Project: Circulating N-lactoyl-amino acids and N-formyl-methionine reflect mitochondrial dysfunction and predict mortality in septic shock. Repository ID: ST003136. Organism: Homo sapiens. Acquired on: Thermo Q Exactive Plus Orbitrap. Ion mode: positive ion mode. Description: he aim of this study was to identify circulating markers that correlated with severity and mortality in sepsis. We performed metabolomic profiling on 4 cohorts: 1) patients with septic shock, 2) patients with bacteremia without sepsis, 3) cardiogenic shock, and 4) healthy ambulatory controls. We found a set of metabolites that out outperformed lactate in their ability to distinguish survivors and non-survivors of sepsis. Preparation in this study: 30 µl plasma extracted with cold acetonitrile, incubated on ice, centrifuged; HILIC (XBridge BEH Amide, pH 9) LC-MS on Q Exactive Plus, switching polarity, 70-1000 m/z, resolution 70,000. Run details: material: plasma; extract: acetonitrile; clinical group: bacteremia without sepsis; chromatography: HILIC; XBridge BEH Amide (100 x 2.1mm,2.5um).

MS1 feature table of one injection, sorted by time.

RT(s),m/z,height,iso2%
93,778.537,1.4e5,-
93,85.841,1.2e5,-
94,318.051,1.2e6,-
94,198.021,7.8e5,-
94,246.079,6.7e5,-
94,294.160,4.2e5,-
94,84.060,4.0e5,-
94,134.060,3.8e5,-
94,354.122,3.7e5,-
94,334.026,3.5e5,-
94,189.639,3.2e5,-
94,764.522,2.8e5,-
94,312.116,2.4e5,-
94,726.542,1.9e5,-
94,111.117,1.8e5,-
95,742.537,1.4e6,-
95,81.393,9.7e5,-
95,258.090,8.5e5,-
95,98.984,7.9e5,-
95,704.523,7.3e5,-
95,716.522,5.3e5,-
95,740.522,4.8e5,-
95,130.065,4.6e5,-
95,591.132,4.6e5,-
95,169.133,4.5e5,-
95,718.537,3.9e5,-
95,768.554,3.9e5,-
95,81.504,3.7e5,-
95,442.073,3.5e5,-
95,74.016,3.4e5,-
95,84.730,3.2e5,-
95,700.526,3.0e5,-
95,87.622,2.8e5,-
95,800.614,2.8e5,-
95,196.144,2.6e5,-
95,728.556,2.0e5,-
95,767.543,1.4e5,-
95,196.647,1.2e5,-
95,82.954,1.1e5,-
96,125.000,8.7e5,-
96,258.206,6.6e5,-
96,720.551,4.8e5,-
96,86.096,4.6e5,-
96,300.134,3.5e5,-
96,234.133,3.2e5,-
96,81.617,2.9e5,-
96,678.506,2.8e5,-
96,879.701,2.3e5,-
96,197.128,1.7e5,-
96,547.218,1.6e5,-
96,87.733,1.3e5,-
96,94.065,1.1e5,-
97,303.143,1.3e6,-
97,149.023,1.2e6,-
97,428.279,1.1e6,-
97,443.173,1.0e6,-
97,504.227,8.3e5,-
97,689.558,8.2e5,-
97,338.181,7.7e5,-
97,809.650,7.0e5,-
97,774.562,6.6e5,-
97,430.243,6.5e5,-
97,673.527,6.3e5,-
97,394.106,5.8e5,-
97,78.173,5.6e5,-
97,776.578,5.5e5,-
97,279.159,4.8e5,-
97,727.573,4.8e5,-
97,360.101,4.8e5,-
97,581.291,4.7e5,-
97,279.134,4.4e5,-
97,298.346,4.3e5,-
97,402.269,4.2e5,-
97,77.949,4.1e5,-
97,256.300,3.7e5,-
97,603.534,3.6e5,-
97,538.483,3.5e5,-
97,437.180,3.4e5,-
97,334.201,3.3e5,-
97,332.106,3.1e5,-
97,757.620,3.0e5,-
97,358.277,2.7e5,-
97,521.419,2.5e5,-
97,358.243,2.4e5,-
97,445.367,2.3e5,-
97,72.785,2.3e5,-
97,375.180,2.3e5,-
97,446.296,2.2e5,-
97,579.276,2.2e5,-
97,615.245,2.1e5,-
97,647.511,2.1e5,-
97,78.285,2.0e5,-
97,72.081,2.0e5,-
97,165.091,1.9e5,-
97,321.154,1.9e5,-
97,90.091,1.9e5,-
97,253.252,1.8e5,-
97,261.097,1.8e5,-
97,313.237,1.6e5,-
97,143.107,1.3e5,-
